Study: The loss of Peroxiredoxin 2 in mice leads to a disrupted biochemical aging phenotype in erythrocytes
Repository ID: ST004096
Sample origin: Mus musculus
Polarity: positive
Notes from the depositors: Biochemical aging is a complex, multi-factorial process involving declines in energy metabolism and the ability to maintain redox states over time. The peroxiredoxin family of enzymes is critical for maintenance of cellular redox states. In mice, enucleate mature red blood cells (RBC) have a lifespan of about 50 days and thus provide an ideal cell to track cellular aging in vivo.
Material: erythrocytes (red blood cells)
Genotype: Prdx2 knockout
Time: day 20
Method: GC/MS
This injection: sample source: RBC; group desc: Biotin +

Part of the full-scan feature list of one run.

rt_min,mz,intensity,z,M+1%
3.03,185.1,5.9e6,-,-
3.03,112.7,2.3e6,-,-
3.03,144.8,2.0e6,-,-
3.03,255.5,1.7e6,-,-
3.03,252.9,2.8e5,-,-
3.04,219.0,6.3e5,-,-
3.05,221.1,8.9e7,1,23
3.05,205.1,7.3e6,1,22
3.05,220.1,5.3e6,-,-
3.05,219.5,4.4e6,1,8
3.05,218.4,1.6e6,-,-
3.05,95.1,1.3e6,-,-
3.05,146.1,1.0e6,-,-
3.08,186.7,5.1e5,-,-
3.11,130.1,4.1e6,-,-
3.11,144.1,1.6e6,-,-
3.11,143.2,3.9e5,-,-
3.13,244.1,4.7e5,1,17
3.14,151.1,7.2e5,-,-
3.17,145.2,3.2e5,-,-
3.17,147.1,9.3e6,1,16
3.17,153.0,5.3e6,1,14
3.17,155.0,2.0e6,1,10
3.17,146.0,1.1e6,-,-
3.17,66.1,1.0e6,-,-
3.17,181.1,8.0e5,1,23
3.17,131.0,7.2e5,-,-
3.17,151.2,4.2e5,-,-
3.17,183.1,3.8e5,-,-
3.17,152.0,3.8e5,-,-
3.17,117.1,3.7e5,-,-
3.17,93.1,3.5e5,1,12
3.17,137.0,3.2e5,-,-
3.17,52.1,3.0e5,-,-
3.20,116.1,4.6e5,-,-
3.27,149.1,4.4e5,1,14
3.29,56.1,1.3e6,-,-
3.29,69.0,6.5e5,-,-
3.29,144.1,6.4e5,1,18
3.30,89.1,3.3e5,1,11
3.34,143.1,5.3e5,-,-
3.36,146.3,6.8e5,-,-
3.37,147.1,8.7e6,1,20
3.37,203.2,1.1e6,1,24
3.37,66.0,1.0e6,-,-
3.37,131.1,6.6e5,-,-
3.37,145.6,6.5e5,-,-
3.37,114.1,6.2e5,-,-
3.39,58.1,9.4e6,-,-
3.39,101.1,8.1e6,-,-
3.39,86.1,3.3e6,1,8
3.39,56.1,9.2e5,-,-
3.39,57.1,6.3e5,-,-
3.40,115.0,5.3e5,-,-
3.40,157.3,3.4e5,-,-
3.40,159.1,9.5e6,1,14
3.40,75.0,8.4e6,1,9
3.40,102.1,4.7e6,1,14
3.40,74.1,4.1e6,-,-
3.40,158.1,3.2e6,-,-
3.40,59.1,2.2e6,-,-
3.40,143.1,1.4e6,-,-
3.40,100.1,1.3e6,-,-
3.40,68.1,1.0e6,-,-
3.40,131.1,5.9e5,-,-
3.40,61.1,5.7e5,1,10
3.40,55.1,5.1e5,-,-
3.40,60.1,4.9e5,-,-
3.40,64.6,4.1e5,-,-
3.40,142.6,3.2e5,-,-
3.41,73.0,3.1e7,-,-
3.41,70.1,2.2e7,1,7
3.41,144.1,1.4e7,1,11
3.41,116.1,5.7e6,1,12
3.41,69.1,3.3e6,-,-
3.41,142.1,6.1e5,-,-
3.41,54.1,3.1e5,-,-
3.41,64.2,2.8e5,-,-
3.44,130.1,5.4e6,1,10
3.44,158.2,8.2e5,-,-
3.44,59.1,6.0e5,-,-
3.44,129.1,3.2e5,-,-
3.49,173.0,1.5e6,-,-
3.49,174.1,2.6e7,1,16
3.49,100.0,2.1e7,1,10
3.49,73.0,1.8e7,1,10
3.49,59.1,6.2e6,1,9
3.49,86.1,4.3e6,1,10
3.49,130.1,1.9e6,-,-
3.49,189.2,1.0e6,-,-
3.49,131.1,9.6e5,-,-
3.49,117.1,9.5e5,1,17
3.49,172.1,8.2e5,-,-
3.49,114.1,7.3e5,-,-
3.49,58.1,6.9e5,-,-
3.49,116.1,6.5e5,-,-
3.49,79.6,5.1e5,-,-
3.49,129.3,4.7e5,-,-
3.49,115.1,3.1e5,-,-
3.49,98.5,3.1e5,-,-
3.49,190.2,2.8e5,-,-
3.49,85.1,5.0e5,-,-
3.51,206.6,3.0e5,-,-
3.51,56.1,1.5e7,-,-
3.51,71.1,6.4e6,-,-
3.51,113.1,4.5e6,-,-
3.51,70.1,2.3e6,-,-
3.51,54.1,7.0e5,-,-
3.51,111.8,3.0e5,-,-
3.51,112.2,5.7e5,-,-
3.53,163.1,1.6e6,1,16
3.54,171.1,2.5e6,-,-
3.54,172.1,6.1e5,-,-
3.54,170.1,3.5e5,-,-
3.54,78.1,3.4e5,-,-
3.55,141.6,7.8e5,-,-
3.55,64.3,6.9e5,1,11
3.55,128.2,6.7e5,-,-
3.55,69.1,6.1e5,-,-
3.55,73.0,9.7e7,1,8
3.55,144.1,8.5e7,1,12
3.55,158.1,2.6e7,1,15
3.55,59.1,1.1e7,1,9
3.55,102.1,5.2e6,1,12
3.55,70.1,4.9e6,-,-
3.55,100.1,4.4e6,-,-
3.55,157.2,3.7e6,-,-
3.55,142.2,2.8e6,-,-
3.55,58.1,2.5e6,-,-
3.55,86.1,2.3e6,-,-
3.55,57.1,2.2e6,-,-
3.55,98.1,2.0e6,-,-
3.55,71.1,1.8e6,-,-
3.55,156.2,1.7e6,-,-
3.55,114.1,1.6e6,-,-
3.55,55.1,1.4e6,-,-
3.55,84.1,1.2e6,-,-
3.55,101.1,1.1e6,-,-
3.55,127.8,9.4e5,-,-
3.55,99.2,7.4e5,-,-
3.55,173.1,6.9e5,-,-
3.55,116.1,6.8e5,-,-
3.55,140.8,6.0e5,-,-
3.55,87.1,5.5e5,-,-
3.55,130.1,4.9e5,-,-
3.55,85.1,4.8e5,-,-
3.55,115.1,4.3e5,-,-
3.55,54.1,3.4e5,-,-
3.55,68.1,3.3e5,-,-
3.55,155.1,2.9e5,-,-
3.55,129.2,2.8e5,-,-
3.56,142.9,3.7e6,-,-
3.56,64.7,7.6e5,-,-
3.63,105.1,3.7e5,-,-
3.63,120.1,3.1e5,1,15
3.65,72.0,5.9e6,-,-
3.65,87.1,4.0e6,1,6
3.65,58.0,3.2e6,-,-
3.65,55.1,4.0e5,-,-
3.66,74.1,9.7e5,-,-
3.66,86.1,5.1e5,-,-
3.66,71.1,4.2e5,-,-
3.66,128.9,3.4e5,-,-
3.67,130.1,6.0e6,1,12
3.67,158.1,1.5e6,1,11
3.67,59.1,7.6e5,1,10
3.67,56.1,3.2e5,-,-
3.67,116.1,3.0e5,-,-
3.69,279.9,6.5e5,-,-
3.69,279.1,4.5e5,-,-
3.69,281.1,1.7e7,1,29
3.69,265.1,2.1e6,1,26
3.69,207.1,1.7e6,1,22
3.69,280.1,1.4e6,-,-
3.69,249.0,1.2e6,-,-
3.69,191.1,9.4e5,-,-
3.69,193.1,7.2e5,-,-
3.69,192.1,6.3e5,-,-
3.69,251.1,4.3e5,-,-
3.69,250.0,3.8e5,-,-
3.69,277.8,3.5e5,-,-
3.69,206.1,3.0e5,-,-
3.71,219.3,4.2e5,-,-
3.71,221.1,1.3e7,1,21
3.71,73.0,1.2e7,-,-
3.71,263.2,1.2e6,1,30
3.71,205.1,1.1e6,-,-
3.71,133.0,1.0e6,-,-
3.71,175.1,6.5e5,-,-
3.71,220.0,6.5e5,-,-
3.71,262.2,5.8e5,-,-
3.71,189.1,5.2e5,-,-
3.71,174.2,3.5e5,-,-
3.71,59.1,3.4e5,-,-
3.71,71.2,2.9e5,-,-
3.72,147.1,9.8e5,1,19
3.87,86.1,8.2e5,1,11
3.87,69.0,4.4e5,-,-
3.88,58.1,4.7e6,1,6
3.88,72.1,1.4e6,-,-
